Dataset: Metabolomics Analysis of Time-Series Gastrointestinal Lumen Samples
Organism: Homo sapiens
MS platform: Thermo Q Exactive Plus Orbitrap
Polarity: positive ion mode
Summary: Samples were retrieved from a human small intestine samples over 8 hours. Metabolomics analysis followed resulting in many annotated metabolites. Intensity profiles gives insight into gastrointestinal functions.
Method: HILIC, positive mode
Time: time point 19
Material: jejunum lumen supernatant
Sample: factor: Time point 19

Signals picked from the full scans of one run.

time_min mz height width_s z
0.98 430.353 1.5e5 2 -
0.98 223.065 1.3e5 2 -
0.99 102.128 1.3e6 2 -
0.99 241.217 8.9e5 2 -
0.99 286.275 6.1e5 2 -
0.99 272.259 5.9e5 2 -
0.99 231.160 2.0e5 1 -
0.99 313.144 1.8e5 2 -
0.99 270.280 1.6e5 2 -
1.00 236.223 1.8e6 2 -
1.00 227.201 1.7e6 2 1
1.00 60.045 8.3e5 7 -
1.00 213.185 6.9e5 2 -
1.00 115.076 6.5e5 2 -
1.00 244.228 6.1e5 2 -
1.00 258.243 4.0e5 2 -
1.00 293.248 3.9e5 2 -
1.00 336.290 3.6e5 2 1
1.00 290.197 3.4e5 2 -
1.00 304.213 3.3e5 2 -
1.00 308.259 3.3e5 2 -
1.00 264.181 3.1e5 2 -
1.00 318.228 2.7e5 2 -
1.00 273.170 2.6e5 2 -
1.00 342.264 2.1e5 2 -
1.00 292.212 2.1e5 2 -
1.00 258.041 1.4e5 2 -
1.00 520.356 1.4e5 2 -
1.00 338.306 1.3e5 2 -
1.01 267.173 1.8e6 2 -
1.01 292.176 1.6e6 2 -
1.01 304.176 9.0e5 2 -
1.01 291.232 6.7e5 3 1
1.01 320.208 4.4e5 2 -
1.01 98.984 4.3e5 2 -
1.01 312.231 3.8e5 2 -
1.01 215.128 3.8e5 2 -
1.01 113.060 2.9e5 2 -
1.01 237.186 2.8e5 3 -
1.01 199.170 2.7e5 2 -
1.01 310.275 2.4e5 2 -
1.01 255.196 2.3e5 2 -
1.01 286.238 1.9e5 2 -
1.01 492.324 1.8e5 2 -
1.01 300.254 1.6e5 2 -
1.01 340.249 1.9e6 2 1
1.01 368.280 1.2e6 2 1
1.01 352.285 8.3e5 2 -
1.01 307.227 8.1e5 2 1
1.01 265.217 8.0e5 2 -
1.01 324.254 6.9e5 2 1
1.01 289.217 4.2e5 3 1
1.01 253.180 4.0e5 2 -
1.01 380.117 2.9e5 4 -
1.01 327.009 2.7e5 2 -
1.01 241.180 2.4e5 2 -
1.01 329.006 2.4e5 2 -
1.01 262.165 2.3e5 2 -
1.01 276.145 2.2e5 2 -
1.01 392.302 1.8e5 2 -
1.01 354.265 1.6e5 3 -
1.01 213.228 1.4e5 8 -
1.01 141.091 1.4e5 5 -
1.02 306.301 9.0e5 2 1
1.02 289.274 6.5e5 2 1
1.02 278.160 6.1e5 2 -
1.02 322.187 4.0e5 2 -
1.02 334.332 2.9e5 2 -
1.02 258.207 2.8e5 2 -
1.02 366.374 2.6e5 2 -
1.02 201.112 2.6e5 2 -
1.02 298.238 2.2e5 2 -
1.02 273.221 2.0e5 4 -
1.02 291.196 1.9e5 1 -
1.03 320.244 1.2e6 2 1
1.03 123.117 1.1e6 6 1
1.03 248.150 7.3e5 2 -
1.03 169.123 7.2e5 3 -
1.03 277.129 6.4e5 2 -
1.03 275.259 4.5e5 3 1
1.03 230.176 4.1e5 3 -
1.03 171.102 3.6e5 2 -
1.03 195.138 3.4e5 2 -
1.03 234.134 3.0e5 2 -
1.03 151.112 2.8e5 5 -
1.03 267.196 2.8e5 2 -
1.03 213.149 2.6e5 2 -
1.03 326.233 1.9e5 4 -
1.03 276.181 1.8e5 2 -
1.03 84.585 1.5e5 2 -
1.03 186.149 1.5e5 2 -
1.03 221.154 1.4e5 3 -
1.03 240.196 1.3e5 3 -
1.04 173.133 2.0e6 2 1
1.04 209.178 1.7e6 2 1
1.04 675.678 1.6e6 2 1
1.04 254.212 1.3e6 2 -
1.04 163.148 1.1e6 2 -
1.04 95.086 1.0e6 2 -
1.04 107.086 8.3e5 3 1
1.04 81.070 7.7e5 2 -
1.04 211.170 7.5e5 2 -
1.04 170.154 7.4e5 2 -
1.04 193.159 7.0e5 2 1
1.04 181.159 6.9e5 2 -
1.04 114.092 6.6e5 9 -
1.04 91.054 6.3e5 2 -
1.04 368.317 5.4e5 2 -
1.04 417.369 5.3e5 2 1
1.04 227.165 4.7e5 3 -
1.04 233.132 4.6e5 2 -
1.04 261.243 4.6e5 2 -
1.04 109.101 4.3e5 4 -
1.04 242.176 4.2e5 2 -
1.04 128.107 4.1e5 2 -
1.04 256.228 3.9e5 2 -
1.04 272.223 3.8e5 3 -
1.04 278.269 3.7e5 3 -
1.04 444.380 3.7e5 2 -
1.04 214.180 3.3e5 3 1
1.04 93.070 3.1e5 3 -
1.04 111.081 3.1e5 2 -
1.04 350.327 3.0e5 3 -
1.04 131.086 3.0e5 3 -
1.04 97.065 2.9e5 3 -
1.04 175.149 2.9e5 2 -
1.04 149.133 2.8e5 3 -
1.04 79.054 2.8e5 2 -
1.04 245.175 2.8e5 2 -
1.04 123.081 2.6e5 4 -
1.04 459.416 2.6e5 2 -
1.04 84.584 2.6e5 2 -
1.04 105.045 2.3e5 43 -
1.04 250.178 2.3e5 2 -
1.04 105.070 2.1e5 3 -
1.04 147.117 2.0e5 3 -
1.04 107.844 2.0e5 2 -
1.04 260.150 2.0e5 2 -
1.04 199.133 2.0e5 2 -
1.04 126.092 1.8e5 2 -
1.04 72.081 1.8e5 3 -
1.04 249.185 1.7e5 3 -
1.04 119.086 1.6e5 3 -
1.04 286.202 1.5e5 2 -
1.04 149.096 1.5e5 2 -
1.04 285.218 1.5e5 2 -
1.04 125.096 1.5e5 4 -
1.04 312.327 1.5e5 2 -
1.04 107.846 1.4e5 2 -
1.04 133.101 1.4e5 2 -
1.04 156.139 1.4e5 2 -
1.04 224.165 1.4e5 2 -
1.04 83.049 1.4e5 2 -
1.04 186.186 1.4e5 2 -
1.04 61.046 1.3e5 2 -
1.04 139.112 1.3e5 3 -
1.04 350.306 1.3e5 1 -
1.05 292.285 1.2e6 2 1
1.05 198.149 9.2e5 2 -
1.05 200.165 7.9e5 2 -
1.05 336.327 7.7e5 3 1
1.05 107.070 7.4e5 2 -
1.05 249.206 6.9e5 2 -
1.05 310.311 5.5e5 2 1
1.05 430.365 3.8e5 2 -
1.05 181.123 2.8e5 3 -
1.05 322.296 2.5e5 2 -
1.05 121.101 2.4e5 3 -
1.05 477.354 2.0e5 2 -
1.05 212.165 1.9e5 2 -
1.05 334.311 1.8e5 2 -
1.05 364.234 1.8e5 2 -
1.05 142.123 1.7e5 3 -
1.05 227.178 1.7e5 2 -
1.05 258.171 1.6e5 2 -
1.05 429.370 1.6e5 2 -
1.05 272.186 1.5e5 2 -
1.05 127.076 1.4e5 3 -
1.05 184.170 1.3e5 2 -
1.05 308.280 2.1e6 2 1
1.05 354.337 1.5e6 2 1
1.05 291.253 1.2e6 2 1
1.05 403.354 9.1e5 2 1
1.05 529.209 6.6e5 2 -
1.05 216.160 5.5e5 3 -
1.05 399.395 5.3e5 2 -
1.05 305.212 5.3e5 2 -
1.05 271.155 5.1e5 3 -
1.05 233.212 5.0e5 2 -
1.05 288.254 4.8e5 2 -
1.05 352.322 4.4e5 2 -
1.05 167.107 4.3e5 3 -
1.05 202.144 4.3e5 2 -
1.05 336.311 3.3e5 2 -
1.05 223.170 3.3e5 4 -
1.05 284.295 3.0e5 3 -
1.05 185.118 3.0e5 2 -
1.05 250.238 2.5e5 2 -
1.05 336.203 2.3e5 2 -
1.05 213.113 1.7e5 2 -
